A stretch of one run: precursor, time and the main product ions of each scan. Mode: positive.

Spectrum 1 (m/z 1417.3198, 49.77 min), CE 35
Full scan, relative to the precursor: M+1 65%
[
1342.761 (1000)
]

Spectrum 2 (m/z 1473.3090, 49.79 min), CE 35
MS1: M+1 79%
[
738.383 (362)
940.878 (1000)
]

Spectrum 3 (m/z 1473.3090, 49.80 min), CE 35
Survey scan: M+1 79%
[
926.102 (567)
1071.047 (506)
1152.538 (215)
1280.413 (237)
1281.331 (1000)
1282.662 (466)
1455.162 (569)
]

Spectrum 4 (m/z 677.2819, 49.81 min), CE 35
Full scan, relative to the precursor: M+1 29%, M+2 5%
[
464.175 (110)
474.179 (73)
508.244 (162)
522.159 (508)
587.075 (78)
615.366 (80)
619.524 (78)
629.306 (114)
647.303 (1000)
661.307 (121)
]

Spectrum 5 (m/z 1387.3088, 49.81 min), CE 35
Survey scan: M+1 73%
[
1004.234 (589)
1206.459 (1000)
1248.429 (469)
1283.945 (353)
]

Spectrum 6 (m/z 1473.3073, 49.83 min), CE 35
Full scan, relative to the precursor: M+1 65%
[
1099.758 (382)
1117.662 (1000)
1397.583 (342)
]

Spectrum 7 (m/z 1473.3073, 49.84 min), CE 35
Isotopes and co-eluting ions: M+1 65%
[
694.311 (1000)
1282.048 (490)
1294.408 (576)
1387.965 (360)
]

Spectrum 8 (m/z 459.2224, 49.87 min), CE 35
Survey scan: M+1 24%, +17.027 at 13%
[
133.104 (53)
135.071 (154)
175.125 (244)
193.112 (346)
211.107 (1000)
231.103 (34)
423.060 (209)
440.527 (42)
441.187 (167)
]

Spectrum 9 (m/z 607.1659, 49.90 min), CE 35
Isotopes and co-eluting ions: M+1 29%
[
271.003 (1000)
433.095 (84)
]

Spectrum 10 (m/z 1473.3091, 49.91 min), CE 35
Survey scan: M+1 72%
[
1447.224 (1000)
]

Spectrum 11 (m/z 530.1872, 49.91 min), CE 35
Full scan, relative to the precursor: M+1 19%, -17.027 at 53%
[
347.138 (164)
375.006 (111)
439.729 (271)
442.178 (234)
448.894 (648)
456.068 (496)
498.218 (236)
511.712 (269)
512.332 (1000)
513.190 (547)
]

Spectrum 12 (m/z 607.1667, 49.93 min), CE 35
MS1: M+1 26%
[
271.145 (1000)
433.096 (70)
]

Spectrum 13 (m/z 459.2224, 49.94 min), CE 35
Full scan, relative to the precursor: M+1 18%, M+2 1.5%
[
135.107 (142)
175.090 (271)
176.123 (199)
193.043 (390)
194.113 (355)
211.115 (619)
212.079 (1000)
293.012 (171)
424.187 (397)
442.133 (333)
]

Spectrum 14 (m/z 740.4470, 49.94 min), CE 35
[
271.063 (892)
272.092 (1000)
273.076 (493)
274.143 (263)
519.244 (126)
520.233 (420)
521.132 (391)
522.074 (731)
654.091 (302)
704.920 (413)
]

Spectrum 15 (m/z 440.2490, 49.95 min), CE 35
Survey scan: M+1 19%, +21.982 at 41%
[
231.133 (167)
265.130 (134)
274.878 (142)
293.939 (167)
295.083 (154)
336.252 (327)
380.401 (211)
422.339 (1000)
430.847 (220)
431.832 (217)
]

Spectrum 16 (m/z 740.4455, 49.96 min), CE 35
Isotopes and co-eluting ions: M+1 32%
[
235.027 (131)
271.054 (842)
272.069 (1000)
273.101 (537)
274.103 (287)
520.072 (333)
521.153 (404)
522.108 (674)
654.050 (260)
705.065 (698)
]

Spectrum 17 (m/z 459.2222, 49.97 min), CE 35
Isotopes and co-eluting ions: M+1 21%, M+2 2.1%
[
175.041 (185)
176.072 (269)
193.073 (326)
194.137 (380)
211.082 (904)
212.168 (1000)
280.835 (262)
292.861 (337)
423.987 (404)
442.168 (548)
]

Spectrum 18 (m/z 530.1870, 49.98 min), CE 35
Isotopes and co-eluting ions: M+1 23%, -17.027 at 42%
[
202.215 (107)
335.028 (104)
375.251 (132)
440.138 (286)
448.829 (332)
486.379 (128)
512.309 (1000)
513.338 (648)
516.409 (139)
521.865 (104)
]

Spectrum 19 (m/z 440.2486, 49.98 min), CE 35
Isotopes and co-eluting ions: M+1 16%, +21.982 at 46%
[
265.226 (396)
334.413 (254)
336.415 (645)
351.088 (255)
375.073 (286)
380.335 (464)
396.406 (723)
422.164 (1000)
423.182 (314)
431.858 (609)
]

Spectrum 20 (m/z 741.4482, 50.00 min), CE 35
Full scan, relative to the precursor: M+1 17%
[
235.016 (249)
271.116 (145)
272.077 (161)
273.024 (155)
278.904 (226)
322.910 (145)
367.035 (168)
498.825 (117)
705.106 (1000)
706.093 (876)
]

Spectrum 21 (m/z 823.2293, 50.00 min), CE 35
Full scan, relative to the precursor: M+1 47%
[
271.123 (624)
433.027 (89)
519.107 (1000)
575.094 (58)
]

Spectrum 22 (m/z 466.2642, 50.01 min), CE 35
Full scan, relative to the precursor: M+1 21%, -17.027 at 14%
[
295.135 (1000)
302.244 (254)
312.977 (108)
317.239 (161)
319.225 (162)
343.239 (104)
420.680 (101)
448.254 (619)
449.361 (137)
457.487 (147)
]

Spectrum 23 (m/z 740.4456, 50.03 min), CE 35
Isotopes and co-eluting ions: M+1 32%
[
234.929 (264)
271.060 (115)
272.047 (123)
278.901 (262)
323.007 (165)
367.004 (172)
411.077 (125)
704.489 (114)
705.299 (1000)
706.239 (838)
]

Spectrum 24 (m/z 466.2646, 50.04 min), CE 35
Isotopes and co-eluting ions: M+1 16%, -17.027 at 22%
[
137.012 (70)
259.038 (79)
269.176 (98)
295.031 (1000)
299.216 (89)
312.956 (65)
317.049 (315)
398.197 (88)
448.258 (481)
449.140 (116)
]

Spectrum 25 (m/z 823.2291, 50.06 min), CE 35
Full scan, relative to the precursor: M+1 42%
[
271.054 (562)
272.034 (366)
433.214 (65)
434.131 (50)
519.099 (632)
520.204 (1000)
575.350 (41)
576.291 (94)
]

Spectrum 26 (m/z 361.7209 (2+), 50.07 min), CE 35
[
258.452 (827)
273.296 (801)
279.809 (496)
301.434 (419)
315.535 (507)
333.770 (501)
340.679 (629)
343.279 (1000)
347.429 (390)
446.533 (377)
]

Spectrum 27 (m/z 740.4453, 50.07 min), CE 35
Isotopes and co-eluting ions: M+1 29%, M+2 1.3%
[
234.914 (141)
236.018 (103)
279.920 (91)
322.828 (126)
367.040 (77)
367.993 (78)
412.128 (78)
663.419 (73)
706.275 (742)
707.117 (1000)
]

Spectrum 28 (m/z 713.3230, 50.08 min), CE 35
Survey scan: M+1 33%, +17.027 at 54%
[
235.161 (160)
417.274 (193)
465.258 (1000)
530.254 (167)
533.354 (311)
549.242 (319)
581.183 (162)
589.388 (625)
677.487 (178)
695.136 (765)
]

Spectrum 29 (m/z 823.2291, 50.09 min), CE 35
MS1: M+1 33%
[
271.038 (725)
272.146 (392)
433.071 (77)
434.144 (66)
519.099 (645)
520.118 (1000)
575.207 (31)
576.278 (83)
]

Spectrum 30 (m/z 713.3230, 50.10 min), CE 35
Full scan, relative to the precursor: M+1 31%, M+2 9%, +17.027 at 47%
[
257.112 (336)
465.185 (856)
533.413 (404)
549.183 (545)
551.142 (565)
581.385 (341)
641.368 (470)
668.206 (368)
694.994 (1000)
695.695 (676)
]

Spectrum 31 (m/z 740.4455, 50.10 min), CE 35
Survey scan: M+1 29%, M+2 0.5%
[
234.814 (79)
235.899 (100)
278.957 (121)
323.061 (91)
323.891 (81)
367.226 (84)
411.087 (73)
705.464 (87)
706.270 (280)
707.043 (1000)
]

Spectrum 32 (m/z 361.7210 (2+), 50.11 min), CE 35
[
214.609 (596)
258.683 (1000)
302.125 (369)
316.114 (572)
329.181 (445)
333.264 (839)
340.966 (320)
343.136 (826)
344.102 (431)
352.947 (345)
]

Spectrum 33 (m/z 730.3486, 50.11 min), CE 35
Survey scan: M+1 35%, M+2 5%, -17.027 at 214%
[
282.076 (472)
341.087 (522)
425.106 (308)
485.229 (342)
506.299 (735)
568.604 (1000)
635.082 (429)
684.071 (514)
686.289 (936)
712.800 (368)
]

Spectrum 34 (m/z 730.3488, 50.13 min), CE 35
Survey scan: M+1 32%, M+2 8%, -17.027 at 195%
[
371.428 (477)
435.344 (323)
456.259 (293)
566.123 (409)
568.167 (525)
598.205 (1000)
694.483 (327)
711.381 (404)
712.672 (328)
713.424 (432)
]

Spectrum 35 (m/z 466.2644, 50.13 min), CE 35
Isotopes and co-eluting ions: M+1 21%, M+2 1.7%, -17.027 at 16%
[
294.753 (347)
295.780 (498)
318.304 (356)
333.099 (383)
343.036 (310)
409.382 (317)
423.079 (594)
448.796 (390)
449.425 (1000)
458.145 (488)
]

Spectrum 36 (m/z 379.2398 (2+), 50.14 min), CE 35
[
295.176 (330)
323.413 (192)
335.239 (153)
337.351 (465)
348.718 (173)
351.377 (421)
352.249 (133)
361.159 (1000)
362.170 (297)
369.661 (159)
]

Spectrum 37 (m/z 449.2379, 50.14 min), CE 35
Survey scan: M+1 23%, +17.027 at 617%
[
287.134 (1000)
298.214 (180)
317.249 (334)
344.961 (116)
374.842 (107)
399.323 (105)
413.214 (370)
419.239 (101)
431.216 (785)
439.834 (176)
]

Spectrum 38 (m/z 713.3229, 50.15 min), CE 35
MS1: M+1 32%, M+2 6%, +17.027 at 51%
[
466.231 (1000)
551.683 (729)
552.351 (438)
593.083 (440)
620.236 (742)
628.309 (592)
682.468 (764)
684.454 (668)
695.916 (930)
704.596 (802)
]

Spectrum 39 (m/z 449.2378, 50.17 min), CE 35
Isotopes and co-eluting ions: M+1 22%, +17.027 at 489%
[
191.187 (126)
271.333 (99)
287.083 (1000)
317.122 (394)
324.189 (367)
347.896 (81)
399.226 (263)
413.271 (179)
431.251 (686)
434.118 (144)
]

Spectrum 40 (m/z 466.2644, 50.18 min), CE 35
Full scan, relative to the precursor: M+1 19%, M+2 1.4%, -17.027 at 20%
[
287.234 (86)
295.019 (141)
317.200 (164)
318.238 (197)
333.176 (271)
335.251 (149)
377.282 (100)
423.080 (210)
449.217 (1000)
450.391 (97)
]

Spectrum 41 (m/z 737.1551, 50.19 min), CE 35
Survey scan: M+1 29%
[
271.062 (1000)
489.246 (34)
519.068 (359)
605.047 (284)
651.075 (80)
]

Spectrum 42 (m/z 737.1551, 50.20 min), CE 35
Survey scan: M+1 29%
[
271.069 (1000)
272.060 (179)
433.083 (32)
489.149 (33)
519.082 (359)
520.083 (123)
605.088 (223)
606.090 (85)
651.076 (82)
652.110 (32)
]

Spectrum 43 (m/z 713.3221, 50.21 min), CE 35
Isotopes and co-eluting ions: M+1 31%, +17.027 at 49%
[
437.298 (236)
520.182 (215)
552.347 (1000)
614.258 (302)
632.334 (188)
647.946 (206)
670.475 (205)
675.681 (208)
682.291 (245)
695.770 (221)
]

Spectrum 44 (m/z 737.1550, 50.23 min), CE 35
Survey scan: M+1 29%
[
271.076 (1000)
272.163 (230)
433.105 (34)
519.092 (310)
520.210 (127)
605.066 (307)
606.077 (158)
651.090 (72)
652.122 (36)
]

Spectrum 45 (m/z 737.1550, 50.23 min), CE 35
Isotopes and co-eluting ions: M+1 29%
[
271.097 (1000)
272.065 (678)
273.042 (402)
519.148 (130)
520.152 (194)
521.091 (352)
605.162 (86)
606.062 (172)
607.084 (617)
653.082 (123)
]

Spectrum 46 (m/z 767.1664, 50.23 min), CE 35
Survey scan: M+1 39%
[
258.031 (41)
286.148 (34)
301.111 (1000)
463.169 (71)
505.038 (63)
519.164 (62)
549.084 (585)
681.173 (226)
723.214 (50)
749.129 (48)
]

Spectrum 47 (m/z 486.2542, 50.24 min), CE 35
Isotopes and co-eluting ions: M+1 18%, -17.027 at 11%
[
144.999 (96)
158.966 (40)
162.865 (155)
292.911 (66)
303.174 (62)
320.229 (250)
320.983 (1000)
338.079 (92)
338.885 (852)
468.327 (202)
]

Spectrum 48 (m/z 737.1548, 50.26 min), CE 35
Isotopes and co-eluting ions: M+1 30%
[
271.096 (1000)
272.091 (619)
273.058 (365)
519.064 (126)
520.124 (159)
521.092 (340)
605.141 (113)
606.095 (212)
607.172 (840)
653.047 (107)
]

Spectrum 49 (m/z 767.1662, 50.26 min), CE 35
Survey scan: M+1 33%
[
258.173 (52)
286.107 (40)
301.129 (1000)
463.125 (75)
505.125 (53)
519.127 (64)
549.129 (623)
681.110 (230)
723.171 (42)
749.161 (57)
]

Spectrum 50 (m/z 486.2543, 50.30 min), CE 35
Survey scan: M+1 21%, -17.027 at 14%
[
144.965 (65)
159.032 (38)
162.826 (178)
292.890 (96)
302.870 (86)
320.719 (1000)
339.124 (740)
468.288 (190)
469.126 (84)
]

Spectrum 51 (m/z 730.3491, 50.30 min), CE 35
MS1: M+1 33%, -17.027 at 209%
[
239.071 (674)
271.202 (406)
434.245 (433)
483.463 (352)
555.276 (393)
574.056 (415)
599.128 (681)
642.718 (413)
699.398 (439)
713.465 (1000)
]

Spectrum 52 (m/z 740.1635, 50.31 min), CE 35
[
271.078 (1000)
272.116 (885)
273.043 (460)
274.065 (236)
520.125 (161)
521.190 (253)
522.074 (186)
606.245 (281)
607.147 (620)
608.056 (702)
]

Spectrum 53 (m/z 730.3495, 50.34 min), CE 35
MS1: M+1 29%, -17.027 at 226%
[
271.287 (924)
315.354 (278)
542.445 (689)
563.420 (419)
567.364 (299)
569.463 (695)
687.422 (367)
695.235 (335)
699.186 (319)
713.372 (1000)
]

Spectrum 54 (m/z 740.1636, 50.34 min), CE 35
[
271.010 (799)
272.033 (661)
273.152 (422)
274.063 (161)
521.150 (194)
522.047 (221)
606.160 (266)
607.088 (576)
608.132 (1000)
705.017 (134)
]

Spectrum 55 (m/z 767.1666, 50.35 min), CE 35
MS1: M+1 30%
[
258.189 (90)
301.164 (1000)
302.193 (806)
463.956 (72)
520.250 (74)
549.211 (363)
550.197 (691)
681.178 (89)
682.176 (295)
750.070 (109)
]

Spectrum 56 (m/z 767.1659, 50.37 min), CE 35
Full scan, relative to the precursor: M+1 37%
[
258.060 (93)
301.045 (1000)
302.161 (841)
464.187 (87)
549.270 (401)
550.204 (743)
681.213 (77)
682.188 (287)
724.131 (107)
750.242 (87)
]

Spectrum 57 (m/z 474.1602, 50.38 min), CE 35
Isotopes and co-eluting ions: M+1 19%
[
191.011 (521)
337.185 (239)
342.249 (215)
357.366 (148)
428.693 (159)
429.325 (446)
430.387 (222)
446.315 (145)
456.213 (1000)
464.785 (152)
]

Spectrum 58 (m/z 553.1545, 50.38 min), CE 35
[
251.168 (456)
269.163 (91)
305.139 (1000)
463.959 (93)
473.113 (86)
507.435 (86)
508.204 (99)
517.090 (628)
534.092 (112)
535.197 (567)
]

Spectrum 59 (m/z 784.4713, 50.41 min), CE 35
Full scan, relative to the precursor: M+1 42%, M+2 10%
[
234.945 (215)
278.890 (213)
322.909 (209)
366.994 (198)
410.940 (172)
454.957 (129)
499.065 (103)
630.944 (128)
748.580 (257)
749.218 (1000)
]

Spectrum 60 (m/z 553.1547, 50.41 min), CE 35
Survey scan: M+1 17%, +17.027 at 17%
[
223.160 (443)
241.181 (365)
251.115 (545)
293.140 (358)
303.120 (1000)
303.812 (336)
305.166 (346)
334.996 (416)
534.291 (982)
535.342 (590)
]

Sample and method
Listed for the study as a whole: Petroselinum crispum, blank sample
MS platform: LTQ-FT (Thermo Fisher Scientific)
Sample: treatment: greenhouse grown, 34S labeled; tissue: shoot; organism: Petroselinum crispum; cultivar: Paramount
Study: LC-MS analysis of parsley
